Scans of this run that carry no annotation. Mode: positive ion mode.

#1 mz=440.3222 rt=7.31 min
109.1023 31
141.9581 40
148.1227 35
191.1110 27
204.0965 26
230.1551 74
231.1543 30
245.1753 100
246.1776 49
248.0746 31
269.1138 26
271.1091 28
274.1950 29
303.0589 26
352.6783 66
353.6647 28
353.6942 38
422.3126 36

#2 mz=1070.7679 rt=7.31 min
158.9800 15
178.1109 13
221.1769 13
250.1769 22
266.1755 15
273.1711 13
358.3056 13
360.3089 12
389.7855 12
399.1379 12
407.3004 16
408.3042 12
411.1546 18
411.2878 13
619.8320 12
648.0025 12
685.4348 100
686.4331 40

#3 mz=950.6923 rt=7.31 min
141.0962 4
219.0643 6
221.0750 4
263.0978 5
274.2346 6
286.1674 4
286.2249 10
288.2325 100
289.1740 8
289.2352 25
290.2253 5
290.2442 9
291.3217 5
293.1760 6
341.1300 7
441.2989 5
685.4308 17
686.4406 9

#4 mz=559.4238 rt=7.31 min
296.9606 66
297.1527 82
302.2072 93
302.2348 79
328.2195 80
337.0911 68
370.9724 73
450.2029 64
473.5166 71
474.3355 64
477.9619 77
483.0182 100
517.3454 79
519.3181 68
525.8134 82
537.3449 66
553.8855 70
557.5028 66

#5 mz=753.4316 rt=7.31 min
254.1584 20
276.9174 20
301.2046 19
333.0762 24
351.1273 21
367.1183 19
467.1242 20
471.1721 22
495.2682 22
655.3442 22
685.4378 88
686.4316 30
696.3813 20
709.3802 100
710.3687 22
711.3931 25
712.3738 29
741.3826 20

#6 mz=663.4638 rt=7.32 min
147.1171 7
251.0475 10
307.1089 8
327.0775 37
328.0765 9
363.1662 5
383.1405 82
384.1416 25
439.2017 94
440.2059 28
495.2634 100
496.2668 44
497.2725 11
551.3262 46
552.3317 15
553.3307 5
607.3873 15
608.3882 5

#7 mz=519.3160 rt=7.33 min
110.0980 28
145.0959 25
149.1394 25
166.0124 37
196.1208 26
204.0567 29
216.1782 30
243.1340 27
243.2085 33
259.1197 28
267.0739 25
434.4853 27
463.2094 30
505.0921 31
516.3802 60
516.3929 30
517.3749 100
519.3085 75

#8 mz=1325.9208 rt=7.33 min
264.7501 8
383.1459 8
439.2023 12
452.9860 8
495.2634 80
496.2746 30
497.2819 8
541.3340 9
551.3282 61
552.3240 31
567.6144 9
607.3895 59
608.3929 43
663.4562 100
664.4540 31
664.5464 8
665.4444 30
686.4307 10

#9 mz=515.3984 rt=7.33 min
95.0885 10
105.0002 9
109.1145 8
121.1069 8
144.0717 8
151.1489 10
191.1578 8
213.1601 8
226.7574 7
257.2470 29
301.2772 11
322.7903 10
394.6773 9
421.2540 7
455.2551 8
462.2761 10
490.7784 8
515.3926 100

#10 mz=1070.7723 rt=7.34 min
221.1767 25
249.2019 27
250.1686 16
250.2109 14
358.3123 16
404.2999 16
405.3398 18
406.2979 17
407.1997 18
408.3068 20
411.1641 15
411.2969 20
413.2633 16
417.1993 15
553.2675 15
685.4333 100
686.4374 48
687.4446 21

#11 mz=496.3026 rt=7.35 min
131.0863 100
145.0601 69
147.1096 84
160.1165 79
166.1177 68
177.8617 63
181.0611 63
190.1302 79
217.0455 73
242.9077 94
271.8243 71
285.7237 76
300.8216 65
319.1997 68
427.3136 73
433.3373 89
437.2822 65
448.2798 65

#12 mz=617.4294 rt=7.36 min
104.9717 61
124.0531 69
126.1099 75
249.1136 66
295.0947 82
330.2060 66
337.1791 100
377.3906 59
401.1768 56
461.1560 61
475.1729 80
495.4149 66
507.7485 74
526.3207 61
543.4109 59
571.4147 57
576.9182 62
601.2731 62

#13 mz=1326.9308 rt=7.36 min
175.0355 14
371.9624 12
466.9612 13
495.2681 67
496.2708 27
497.2240 13
497.2772 13
521.4782 13
523.1111 14
551.3240 62
552.3224 36
607.3907 83
608.3929 39
663.4536 100
663.5305 22
664.4537 55
665.4568 21
685.4222 16

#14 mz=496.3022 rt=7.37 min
105.0634 94
117.0673 89
146.0397 94
175.0696 93
209.9815 81
248.1531 76
248.1750 83
270.3201 70
272.9409 81
278.8717 83
318.2153 100
362.1285 81
363.2059 72
426.7334 72
480.4542 74
482.4805 93
492.4510 80
494.3166 81

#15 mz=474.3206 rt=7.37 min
147.1168 9
166.0843 10
174.0296 24
186.0820 10
227.1862 9
248.0277 10
250.0638 100
251.0552 16
306.1242 84
307.1390 12
362.1840 88
363.1945 23
376.2274 9
417.1302 10
418.2563 18
419.2548 12
471.3647 13
472.3672 12

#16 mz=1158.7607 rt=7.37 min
307.3392 4
346.7739 3
394.1042 3
474.3378 3
475.3038 4
496.1292 4
496.2937 100
497.2952 45
497.3826 4
498.3022 15
519.4619 3
630.8513 4
685.3124 3
685.4340 90
686.4395 46
686.9571 3
687.4460 7
755.6710 4

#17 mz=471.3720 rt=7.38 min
91.0593 20
127.0435 15
147.1191 15
168.0574 15
169.1066 14
189.9545 14
212.0603 15
213.2706 14
233.0341 14
250.0610 48
284.8159 17
306.0220 16
306.1220 62
307.1231 17
320.0998 19
362.1846 85
372.7264 15
471.3660 100

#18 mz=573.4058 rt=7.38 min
68.9588 71
219.1027 64
220.1734 70
241.1921 65
266.9406 100
279.2175 73
301.1460 53
306.1331 65
319.1675 65
327.1459 61
330.1768 71
409.1447 74
420.3354 68
496.2966 59
498.4760 53
537.5389 62
557.4655 55
570.6058 67

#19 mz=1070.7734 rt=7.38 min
150.0878 4
206.1546 4
220.1616 7
221.1759 19
222.1789 6
236.1658 4
248.1610 4
250.1774 19
251.1814 6
266.1674 19
335.8828 4
362.3025 15
411.2837 6
685.4335 100
685.6771 4
686.4348 51
687.4362 15
688.4331 8

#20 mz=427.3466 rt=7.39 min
111.1153 91
126.1031 83
161.1304 68
199.1370 72
212.1443 60
277.1362 62
286.8853 81
290.8566 92
297.1940 92
320.2458 64
321.0976 59
355.6734 100
357.0335 68
362.1512 66
370.2139 74
384.2610 87
400.9613 62
419.1896 87

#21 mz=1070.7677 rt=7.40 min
107.9656 8
155.1956 9
221.1747 20
236.1614 17
250.1746 29
355.0500 9
360.8791 9
362.3172 15
405.2483 8
407.2500 8
408.2813 9
413.2690 13
413.2978 9
514.9933 9
543.5720 8
685.4333 100
686.4376 26
687.4280 16

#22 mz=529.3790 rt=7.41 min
105.0326 64
121.0673 94
124.1082 54
133.1035 80
138.0651 100
140.1449 55
178.0813 61
284.8221 75
352.8520 71
353.6712 62
356.2811 62
362.7682 52
364.0240 65
371.2939 52
410.3163 68
445.3253 46
483.7395 51
505.2523 64

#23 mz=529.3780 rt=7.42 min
132.0836 10
147.1165 9
151.0972 11
169.0260 10
180.0711 9
184.8975 9
204.1814 10
219.1169 9
227.1977 9
265.1253 9
280.1689 9
294.1953 9
344.8264 9
473.3771 10
487.3443 8
491.9156 9
525.1920 11
529.3704 100

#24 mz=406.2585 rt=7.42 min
103.0573 9
119.0918 10
130.0648 8
134.0999 9
152.1412 9
177.0684 8
178.0709 14
195.1071 10
196.0312 13
196.1115 100
197.1170 16
211.1362 10
212.0859 9
268.0272 10
316.2118 9
326.0374 10
376.2034 8
390.2295 12

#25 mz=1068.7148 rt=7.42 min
388.3676 4
405.2441 7
406.2501 100
406.3060 7
407.2518 34
408.2581 8
495.2618 15
496.2592 4
536.3479 5
551.3214 6
552.3275 5
553.3179 4
607.3942 14
663.4513 17
664.4576 8
665.4667 5
685.4263 10
687.4283 4

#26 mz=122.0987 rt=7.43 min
90.8674 35
106.0659 100
107.0733 42
120.0860 27

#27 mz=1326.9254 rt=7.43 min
228.2459 17
439.1982 26
495.2635 43
496.2532 30
497.2683 14
497.3158 14
551.3281 100
552.3303 39
553.3424 16
607.3881 91
608.4084 58
609.4296 13
609.9259 12
663.4494 64
664.4574 49
665.4402 17
685.4276 12
750.4316 13

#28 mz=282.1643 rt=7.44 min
105.0491 35
119.0873 24
120.0549 53
120.0971 26
135.1205 31
145.0857 25
154.0660 24
170.1044 22
182.0962 22
184.0764 26
209.0599 23
210.1084 23
214.1201 21
225.1149 26
226.0983 100
227.0911 34
280.1660 22
282.1663 25

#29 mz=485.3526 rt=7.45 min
123.8801 60
136.9218 76
176.1456 74
179.0473 100
221.0839 60
241.2106 90
262.0529 66
267.2592 64
273.1776 76
279.7764 55
287.1212 57
411.3214 59
412.2463 60
443.2410 66
467.3608 57
479.4032 52
482.2880 50
483.3551 83

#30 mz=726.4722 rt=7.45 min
685.4341 100
686.4372 51
687.4404 12
688.4387 2

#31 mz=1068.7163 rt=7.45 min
107.9719 22
156.9488 21
184.8892 23
250.1742 27
266.1658 23
283.1555 26
360.3920 21
402.2834 23
405.2168 24
406.2543 97
406.3192 34
407.2531 46
495.2762 34
608.4238 26
663.4454 30
685.4406 100
686.4229 41
737.4210 25

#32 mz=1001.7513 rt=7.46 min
122.0989 14
233.0371 14
337.1057 20
337.2345 15
338.2594 22
338.3530 16
339.2874 100
340.2845 40
341.2966 13
341.3485 16
495.2798 29
607.3917 23
607.5650 13
663.4449 15
665.4559 17
685.4323 39
686.4294 39
747.3938 16

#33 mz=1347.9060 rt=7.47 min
685.4357 100
686.4378 46
687.4421 11

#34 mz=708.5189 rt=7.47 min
376.3282 19
383.1430 48
383.2048 17
439.2017 59
492.6767 19
495.2647 100
496.2724 48
551.3267 83
552.3317 25
553.3304 19
607.3906 42
608.3935 44
609.4077 32
663.4487 21
664.4493 35
687.4753 18
688.4761 17
706.4790 18

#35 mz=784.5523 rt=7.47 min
72.9723 9
108.0672 8
108.8819 10
122.0965 100
122.9142 10
123.0960 23
124.0865 16
148.9646 9
378.9892 8
439.1968 10
495.2617 33
551.3104 16
552.3285 10
623.0975 10
639.3889 11
686.4536 12
743.9599 9
781.0266 9

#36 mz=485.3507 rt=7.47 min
164.1102 14
187.1561 17
203.7955 20
243.9667 12
284.2622 12
287.2059 15
312.9933 16
329.2628 14
365.6750 14
377.2012 13
385.1671 12
428.2769 19
439.1822 14
456.3901 13
470.1796 16
482.4679 13
483.3566 21
485.3435 100

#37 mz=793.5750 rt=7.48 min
130.1356 47
130.1589 100
132.1024 67
134.0945 84
136.1095 43
186.1337 54
222.9198 41
308.2683 42
362.9322 48
365.8348 37
385.2234 37
456.8537 53
495.2697 77
685.4407 86
686.4355 53
687.4457 54
721.3718 49
790.5512 43

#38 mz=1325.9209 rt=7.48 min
376.8727 19
421.2545 14
439.1885 20
494.2684 14
495.2670 81
496.2763 59
497.2848 23
551.3273 72
552.3328 50
556.9304 12
598.2853 12
607.3884 69
608.3899 37
609.3996 14
663.4498 100
664.4529 18
665.4584 22
685.4366 16

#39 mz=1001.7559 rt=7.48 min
160.0737 9
200.1017 10
337.1192 12
339.2368 12
339.2853 100
340.2932 30
340.4047 8
495.2668 11
495.3398 13
496.2633 9
551.3289 16
552.3218 14
607.3895 25
608.3754 10
663.4532 15
685.4301 54
686.3977 13
686.4465 23

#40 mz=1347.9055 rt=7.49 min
685.4361 100
686.4381 44
687.4419 13
688.4410 2

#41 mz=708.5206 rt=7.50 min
251.0425 42
383.1383 53
438.9988 27
439.2035 82
440.2025 43
495.2582 97
495.3398 43
496.2670 56
530.7238 26
551.3264 100
552.3476 67
607.3889 95
608.4012 38
611.9202 27
664.4615 40
687.4595 34
705.4903 29
705.5254 28

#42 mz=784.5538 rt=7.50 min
108.0652 9
118.0904 8
122.0965 100
123.0983 36
124.0832 13
124.1074 7
191.1333 8
439.2129 11
452.7917 8
488.2822 8
495.2626 14
539.3453 8
551.3261 20
561.0573 8
642.2305 9
664.4730 11
685.4277 9
689.2316 8

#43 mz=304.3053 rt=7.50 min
91.0561 26
93.9151 22
107.1094 16
119.0352 16
157.1086 17
163.1427 19
179.1568 29
187.1099 20
212.2382 100
226.0270 16
230.1533 23
253.7496 24
270.1731 16
276.1434 18
286.2171 25
287.2059 17
288.2357 16
302.2475 59

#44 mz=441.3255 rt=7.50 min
147.1145 69
223.0208 39
246.0946 40
266.1902 41
269.2122 39
274.1164 34
277.0039 34
308.0098 43
317.1372 37
323.2378 43
330.0398 42
352.6826 100
353.1855 40
354.1739 53
354.6836 50
367.1532 45
369.1734 35
403.2038 35

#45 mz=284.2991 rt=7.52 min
102.0861 47
103.0981 55
108.0301 49
115.9653 45
126.8576 41
155.0524 53
158.0406 53
161.9097 46
180.0798 53
183.1051 46
184.1164 99
185.1224 49
196.1155 60
199.1373 100
203.0887 51
224.1459 41
237.1419 46
282.2176 59

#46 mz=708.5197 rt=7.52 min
251.0526 12
253.8322 12
383.1362 20
439.2026 24
440.2009 25
495.2661 100
496.2702 29
497.2675 15
551.3250 35
552.3318 13
553.3106 12
607.4022 29
608.3975 17
663.4504 19
664.4570 16
688.4774 17
705.5123 63
706.5107 35

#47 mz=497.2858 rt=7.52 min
113.1323 26
177.8618 23
235.0013 22
248.1096 22
250.1861 27
267.0841 20
314.2341 22
358.2234 22
386.1718 22
423.2260 22
441.2073 49
441.2830 22
442.2273 29
456.3606 20
460.2166 22
495.2746 26
495.3528 23
497.2831 100

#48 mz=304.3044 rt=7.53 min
91.0535 21
106.0717 17
132.0658 18
162.9065 17
166.0691 18
174.0950 18
188.2114 19
201.1194 17
212.2026 22
212.2358 19
221.1257 24
231.1674 23
260.1912 18
286.2203 36
287.2189 30
288.2121 18
302.2464 100
302.3150 24

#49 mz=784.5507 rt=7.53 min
101.1171 9
107.0731 23
122.0975 100
123.0949 14
124.0884 44
147.1200 11
182.9031 11
188.1104 10
244.1628 10
439.2007 10
452.3008 9
495.2761 18
551.3178 13
607.4009 9
663.4464 11
681.1307 10
685.4322 12
781.5345 10

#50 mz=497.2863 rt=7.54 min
64.9401 12
107.9679 9
121.1048 14
172.9379 10
196.9747 11
291.0230 10
309.1318 10
373.3954 10
376.7063 10
385.1394 10
441.2142 37
442.2172 21
459.2259 13
460.2885 10
495.2411 11
495.2547 11
495.3398 11
497.2800 100

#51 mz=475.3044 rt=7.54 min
147.1168 7
168.0548 4
174.0310 5
175.0170 8
210.9430 4
238.2309 4
239.1687 4
240.8307 5
251.0466 100
252.0489 17
273.8295 5
305.0813 5
307.1072 60
308.1144 14
363.1714 29
364.1763 6
400.9893 5
433.2666 5

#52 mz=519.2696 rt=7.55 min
70.0756 38
153.1301 31
171.0949 39
171.1652 31
175.0091 33
185.8893 31
221.2270 40
224.8434 36
300.0935 35
307.1543 42
308.1134 56
312.0325 39
346.1639 31
346.2256 31
424.1102 40
457.2320 31
479.2673 100
480.2678 48

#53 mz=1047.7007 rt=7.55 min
181.1976 6
347.1632 5
377.2434 6
379.2020 5
384.3067 9
385.2355 35
385.3699 6
386.2400 17
478.2537 7
495.2563 6
514.3125 5
519.2589 5
607.3788 8
665.0660 6
685.4301 100
686.4339 39
687.4304 15
703.4268 8

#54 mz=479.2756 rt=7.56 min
153.0634 12
154.0820 11
193.1524 11
199.1199 11
243.1338 11
251.0459 79
251.8441 12
252.0482 100
263.1590 13
307.1087 26
308.1127 38
309.1169 20
310.1786 13
328.9444 11
366.1692 12
453.9180 12
477.2134 14
477.2787 14

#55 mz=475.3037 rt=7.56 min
153.0713 4
159.1029 4
191.9151 4
233.0325 4
251.0455 100
252.0483 13
253.0534 5
269.0601 6
290.0986 6
307.1086 59
308.1096 15
345.1609 10
346.1649 4
362.9467 4
363.1702 34
364.1717 8
401.2203 23
473.3339 6

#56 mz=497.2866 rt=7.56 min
107.0859 27
151.1145 20
212.1441 21
217.1038 20
233.1798 29
253.0584 21
288.2587 20
291.7021 20
377.8502 22
384.2607 20
385.1558 24
409.3859 21
441.2123 100
442.2190 32
472.7587 20
495.2644 32
495.3036 21
495.5919 26

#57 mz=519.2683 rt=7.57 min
213.1222 7
224.1006 7
225.1924 7
235.1075 8
251.0491 10
289.0974 8
307.1068 7
319.9891 7
339.3786 7
343.3869 9
401.2117 7
476.8700 7
479.2668 100
480.2762 23
480.3621 8
497.2587 8
516.3858 7
517.3564 9

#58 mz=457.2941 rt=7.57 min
125.0525 15
141.0110 17
147.1166 14
160.9736 15
184.8837 20
195.0531 17
197.0247 16
207.1616 16
226.1312 16
289.0961 100
302.1620 14
345.1596 58
346.1552 19
347.1717 15
401.2227 73
402.2325 33
403.2189 19
455.3496 14

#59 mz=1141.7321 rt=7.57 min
439.1947 8
479.2684 100
480.2706 52
481.2584 10
482.2766 8
495.2683 18
496.2712 17
497.2697 9
524.3856 7
551.3209 15
552.3206 14
607.3891 14
663.4542 11
664.4552 15
665.4484 8
685.4303 52
686.4380 33
687.4417 10

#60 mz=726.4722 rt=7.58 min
685.4340 100
686.4368 48
687.4392 11

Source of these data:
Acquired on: maXis
Study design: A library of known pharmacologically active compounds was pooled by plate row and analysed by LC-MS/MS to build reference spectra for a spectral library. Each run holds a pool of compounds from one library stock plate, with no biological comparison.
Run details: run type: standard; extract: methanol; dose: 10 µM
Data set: NIH Pharmacologically Active Library
Accession: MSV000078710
